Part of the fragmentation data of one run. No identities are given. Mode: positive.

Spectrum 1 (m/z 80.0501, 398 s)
[80.050,100] [53.003,64] [53.998,13] [67.538,3]

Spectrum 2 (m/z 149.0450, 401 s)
[91.058,100] [149.045,62] [121.029,57] [93.037,48] [73.047,41] [75.027,29] [65.039,18] [121.039,15] [128.894,10] [111.044,10] [126.110,9]

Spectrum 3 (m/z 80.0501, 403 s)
[80.050,100] [53.003,71] [53.998,14] [56.312,4]

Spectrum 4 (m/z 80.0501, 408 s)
[80.050,100] [53.003,70] [53.998,11] [56.592,4] [50.145,3] [76.296,3] [60.878,3]

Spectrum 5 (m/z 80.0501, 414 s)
[80.050,100] [53.003,65] [53.998,10] [70.994,3] [52.019,3]

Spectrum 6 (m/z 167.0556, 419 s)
[167.056,100] [107.086,36] [109.065,36] [150.832,33]

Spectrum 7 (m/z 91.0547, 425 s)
[91.055,100] [88.005,53] [89.002,48] [57.935,27] [65.039,19] [59.931,9] [75.936,5] [86.941,4] [84.946,4] [59.991,3]

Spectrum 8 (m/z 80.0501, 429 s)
[80.050,100] [53.003,72] [53.998,12] [61.468,3]

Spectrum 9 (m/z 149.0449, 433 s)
[91.058,100] [121.029,60] [149.044,50] [93.038,47] [73.047,41] [75.027,33] [121.038,11] [65.039,10] [74.097,8] [97.997,8] [79.021,8]

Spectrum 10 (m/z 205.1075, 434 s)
[171.014,100] [155.019,22] [197.066,14] [153.003,11] [179.056,5] [199.766,3]

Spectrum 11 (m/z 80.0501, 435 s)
[80.050,100] [53.003,63] [53.998,12] [76.934,3]

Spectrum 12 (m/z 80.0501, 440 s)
[80.050,100] [53.003,57] [53.998,11] [54.962,3] [55.994,3]

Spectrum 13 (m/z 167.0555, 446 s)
[167.055,100] [107.086,66]

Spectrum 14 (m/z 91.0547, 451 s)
[91.055,100] [88.005,86] [89.002,62] [57.935,29] [65.039,27] [59.931,14] [75.936,6] [55.043,5] [62.050,4]

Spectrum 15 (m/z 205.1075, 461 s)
[171.014,100] [155.019,24] [197.066,20] [153.003,10]

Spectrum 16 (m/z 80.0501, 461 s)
[80.050,100] [53.003,68] [53.998,10] [61.458,3]

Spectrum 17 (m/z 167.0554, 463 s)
[167.055,100] [93.070,54] [139.123,52] [69.070,49] [51.973,42]

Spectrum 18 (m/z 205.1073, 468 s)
[171.014,100] [155.019,20] [197.066,19] [153.003,10]

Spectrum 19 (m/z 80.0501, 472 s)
[80.050,100] [53.003,59] [53.998,10] [69.350,3]

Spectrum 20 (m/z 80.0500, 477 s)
[80.050,100] [53.003,72] [53.998,12] [50.963,3]

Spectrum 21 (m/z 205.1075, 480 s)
[171.014,100] [155.019,23] [197.066,21] [153.003,8]

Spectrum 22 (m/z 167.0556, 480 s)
[167.055,100] [69.071,48] [107.086,41] [79.055,38] [97.006,37] [51.973,33]

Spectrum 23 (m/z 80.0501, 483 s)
[80.050,100] [53.003,62] [53.998,10] [59.152,3]

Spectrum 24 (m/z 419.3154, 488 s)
[71.086,100] [149.023,88] [57.071,55] [85.102,49]

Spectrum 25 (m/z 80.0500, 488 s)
[80.050,100] [53.003,62] [53.998,10]

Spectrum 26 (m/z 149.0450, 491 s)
[91.058,100] [121.029,77] [93.037,56] [73.047,50] [149.045,39] [75.027,39] [121.039,15] [65.039,15]

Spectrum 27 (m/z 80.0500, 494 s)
[80.050,100] [53.003,58] [53.998,11] [75.962,3]

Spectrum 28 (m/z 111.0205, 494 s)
[70.066,100] [88.005,66] [97.010,44] [69.070,30] [55.055,26]

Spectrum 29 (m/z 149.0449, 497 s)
[91.058,100] [121.029,58] [149.044,48] [93.038,48] [73.047,40] [75.027,31] [65.039,27] [121.064,13] [121.038,12] [52.933,10] [145.896,9] [63.912,8] [75.021,8]

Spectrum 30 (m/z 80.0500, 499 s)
[80.050,100] [53.003,67] [53.998,11] [73.861,3] [67.529,3]

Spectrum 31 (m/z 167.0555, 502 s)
[167.057,100] [125.107,76] [107.086,51] [68.944,47]

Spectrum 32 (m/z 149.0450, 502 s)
[91.058,100] [93.037,54] [149.045,40] [73.048,34] [121.029,29] [75.027,27] [65.039,13] [121.039,9] [52.067,7] [78.056,6] [67.956,6]

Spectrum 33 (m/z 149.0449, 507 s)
[91.058,100] [121.029,50] [149.045,45] [73.047,44] [93.037,33] [75.027,18] [121.038,12] [65.039,10] [108.855,7]

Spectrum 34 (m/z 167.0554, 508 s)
[167.056,100] [107.086,55] [79.055,53] [68.027,37] [65.971,35]

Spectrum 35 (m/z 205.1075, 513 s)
[171.014,100] [155.019,21] [197.066,18] [153.003,9]

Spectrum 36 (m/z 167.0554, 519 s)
[167.056,100] [107.086,53] [109.101,39] [153.861,38]

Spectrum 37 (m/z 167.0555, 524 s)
[167.055,100] [69.070,62] [107.086,46]

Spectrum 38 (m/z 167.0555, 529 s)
[167.056,100] [125.108,65] [79.055,62] [155.820,51] [96.894,45]

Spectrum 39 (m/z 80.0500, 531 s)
[80.050,100] [53.003,64] [53.998,13] [53.039,3] [52.019,3] [72.908,3]

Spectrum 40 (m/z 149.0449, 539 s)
[91.058,100] [121.029,59] [149.044,49] [93.038,48] [73.047,45] [65.039,33] [75.026,29] [121.038,13] [133.014,11] [77.111,9] [73.902,9]

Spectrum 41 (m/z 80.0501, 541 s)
[80.050,100] [53.003,58] [53.998,10] [52.019,3] [66.027,2]

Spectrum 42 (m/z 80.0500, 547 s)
[80.050,100] [53.003,58] [53.998,10] [72.616,3]

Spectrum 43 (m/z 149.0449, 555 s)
[91.058,100] [121.029,60] [93.037,58] [149.044,56] [73.047,45] [75.027,26] [65.039,24] [121.038,14] [92.928,9]

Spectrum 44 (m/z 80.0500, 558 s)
[80.050,100] [53.003,54] [53.998,11] [59.091,2]

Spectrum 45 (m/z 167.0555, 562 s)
[167.055,100] [125.107,57] [79.055,46] [139.123,41]

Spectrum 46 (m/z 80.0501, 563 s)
[80.050,100] [53.003,66] [53.998,11] [53.039,4]

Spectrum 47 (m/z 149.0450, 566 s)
[91.058,100] [121.029,55] [149.044,51] [93.037,50] [73.047,35] [75.027,30] [65.039,13] [121.038,11] [89.865,9]

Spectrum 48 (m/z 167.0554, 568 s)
[167.055,100] [109.100,72] [107.086,61] [128.116,59]

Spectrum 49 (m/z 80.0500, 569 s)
[80.050,100] [53.003,57] [53.998,11] [62.943,2]

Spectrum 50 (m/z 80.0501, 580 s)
[80.050,100] [53.003,57] [53.998,10] [56.057,2]

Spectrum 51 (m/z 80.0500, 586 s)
[80.050,100] [53.003,55] [53.998,11] [53.039,2]

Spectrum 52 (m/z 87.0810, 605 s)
[69.070,100] [59.050,22] [55.055,17] [87.081,15] [53.003,7]

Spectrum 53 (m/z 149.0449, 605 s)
[91.058,100] [121.029,68] [93.037,42] [149.045,33] [73.047,32] [75.027,21] [65.039,15] [121.037,13]

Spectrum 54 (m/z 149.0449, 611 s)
[91.058,100] [121.029,78] [73.047,56] [149.044,55] [93.038,47] [65.039,18] [121.037,14] [107.086,13] [75.027,13] [53.011,11]

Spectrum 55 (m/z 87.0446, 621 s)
[69.071,100] [87.045,97] [59.050,26] [55.055,24] [53.003,6]

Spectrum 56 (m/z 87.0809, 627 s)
[69.070,100] [59.050,31] [87.081,27] [55.055,23] [53.003,6]

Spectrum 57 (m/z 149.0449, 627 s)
[91.058,100] [121.029,60] [149.045,43] [93.037,39] [65.039,30] [73.047,27] [75.027,26] [121.038,12] [55.964,9]

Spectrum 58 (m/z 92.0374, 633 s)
[52.019,100] [89.003,30] [59.931,8] [66.022,7] [90.002,7] [65.027,6]

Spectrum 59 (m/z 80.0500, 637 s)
[80.050,100] [53.003,59] [53.998,12] [78.524,2]

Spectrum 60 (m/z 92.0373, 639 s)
[52.019,100] [89.003,27] [65.026,11] [59.931,11] [90.001,6] [66.022,5] [76.934,5]

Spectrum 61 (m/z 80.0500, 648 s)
[80.050,100] [53.003,58] [53.998,10] [77.731,2]

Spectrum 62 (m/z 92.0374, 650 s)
[52.019,100] [89.002,18] [59.931,12] [65.026,8] [90.001,5]

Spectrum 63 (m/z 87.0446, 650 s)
[69.071,100] [87.045,99] [59.050,29] [55.055,28] [53.003,5]

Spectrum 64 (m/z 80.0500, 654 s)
[80.050,100] [53.003,54] [53.998,12] [73.243,2]

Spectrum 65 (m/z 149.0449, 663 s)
[121.029,100] [91.058,59] [93.037,30] [149.044,26] [73.047,21] [121.039,20] [65.039,19] [75.027,19] [107.050,12] [89.865,9] [56.076,9]

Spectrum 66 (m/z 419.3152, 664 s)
[71.086,100] [149.023,90] [85.102,51] [57.071,45]

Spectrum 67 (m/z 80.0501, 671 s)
[80.050,100] [53.003,49] [53.998,10] [62.457,3] [53.719,3] [61.646,3] [76.235,3]

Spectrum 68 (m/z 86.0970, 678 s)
[86.097,100] [57.071,31] [58.066,28] [69.034,6]

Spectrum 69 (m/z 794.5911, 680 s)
[74.097,100] [57.071,15] [549.485,13] [95.086,5] [97.102,4] [570.514,3] [71.086,3]

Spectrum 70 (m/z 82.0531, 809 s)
[55.038,100] [82.053,81] [67.030,64] [54.035,54] [67.042,8] [53.998,7] [53.003,7]

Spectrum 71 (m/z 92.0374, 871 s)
[89.002,100] [59.931,42] [52.019,25] [90.001,22] [61.928,7] [86.942,5] [76.934,5] [60.931,4] [65.027,3] [79.997,3] [55.042,3]

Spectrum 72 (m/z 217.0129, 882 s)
[181.997,100] [212.007,78] [163.986,69] [193.997,54] [100.025,30] [118.035,17] [188.992,8] [58.998,7] [155.071,6] [114.040,5] [82.015,5] [140.971,5]

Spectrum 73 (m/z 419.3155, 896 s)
[71.086,100] [149.023,88] [57.071,54] [85.102,44]

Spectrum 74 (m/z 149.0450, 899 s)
[91.058,100] [93.037,44] [149.045,37] [121.029,35] [73.047,29] [75.027,22] [65.039,20] [115.970,13] [121.039,12] [94.875,8] [103.038,7]

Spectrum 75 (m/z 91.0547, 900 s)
[88.005,100] [91.054,82] [89.002,76] [57.935,47] [59.931,23] [65.039,19] [84.946,9] [72.938,9] [76.996,8] [74.938,7] [86.941,7] [75.936,6] [55.042,5] [73.048,4]

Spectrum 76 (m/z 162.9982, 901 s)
[139.982,100] [116.966,52] [80.946,27] [151.018,17] [97.008,13] [98.956,7] [145.008,7] [133.007,4] [135.023,4] [137.039,4] [125.002,3]

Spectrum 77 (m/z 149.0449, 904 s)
[91.058,100] [93.037,69] [121.028,49] [149.044,49] [73.047,41] [75.026,27] [115.970,14] [121.039,12] [133.015,9]

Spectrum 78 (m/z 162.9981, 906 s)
[139.982,100] [116.966,49] [80.946,24] [151.018,22] [97.008,13] [145.008,9] [98.956,6] [133.008,5] [137.039,5] [135.023,4] [125.002,3]

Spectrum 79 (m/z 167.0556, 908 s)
[167.056,100] [139.123,34]

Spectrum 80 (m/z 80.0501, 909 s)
[80.050,100] [53.003,56] [53.998,13] [65.005,4]

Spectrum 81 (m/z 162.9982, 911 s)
[139.982,100] [116.966,47] [80.946,25] [151.018,22] [97.008,18] [145.008,11] [133.008,7] [98.956,6] [137.039,6] [125.003,4] [135.024,4]

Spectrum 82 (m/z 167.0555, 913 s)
[167.055,100] [139.124,25] [130.153,21]

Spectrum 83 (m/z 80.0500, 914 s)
[80.050,100] [53.003,56] [53.998,10] [51.949,5] [54.899,4]

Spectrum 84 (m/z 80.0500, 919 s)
[80.050,100] [53.003,52] [53.998,12] [61.021,4]

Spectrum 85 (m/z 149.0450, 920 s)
[91.058,100] [121.029,47] [93.037,47] [149.045,42] [73.047,32] [65.039,14] [115.970,13] [75.027,12] [133.014,10] [114.075,9] [81.087,7]

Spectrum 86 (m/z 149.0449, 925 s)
[91.058,100] [93.037,53] [149.045,43] [121.029,41] [73.047,40] [75.027,30] [65.039,14] [121.038,8] [70.008,7]

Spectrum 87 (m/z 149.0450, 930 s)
[91.058,100] [73.047,52] [149.045,46] [93.038,45] [121.029,40] [75.027,21] [121.038,9]

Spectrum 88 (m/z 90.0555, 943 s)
[87.005,100] [72.938,69] [88.005,59] [71.930,15] [55.935,10] [57.936,9] [72.045,9] [77.999,6] [72.081,5] [56.966,5] [86.038,5] [90.055,4] [55.042,4] [62.957,4]

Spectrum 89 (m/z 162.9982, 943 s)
[139.982,100] [116.966,52] [151.018,40] [97.008,27] [80.946,21] [145.008,17] [133.008,11] [137.039,9] [135.023,8] [98.956,7] [125.003,6] [78.998,4] [123.023,4]

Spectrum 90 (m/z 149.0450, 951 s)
[91.058,100] [93.037,52] [149.045,42] [73.048,41] [121.029,33] [75.027,21] [65.039,19] [121.066,8]

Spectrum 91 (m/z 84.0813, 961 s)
[56.050,100] [53.003,92] [84.081,71] [56.058,25] [67.041,15]

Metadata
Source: Escherichia coli
MS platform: Q Exactive HF
Preparation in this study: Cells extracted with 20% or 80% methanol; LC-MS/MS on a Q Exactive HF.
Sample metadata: genotype: cutA deletion; extract: 20% methanol
Dataset: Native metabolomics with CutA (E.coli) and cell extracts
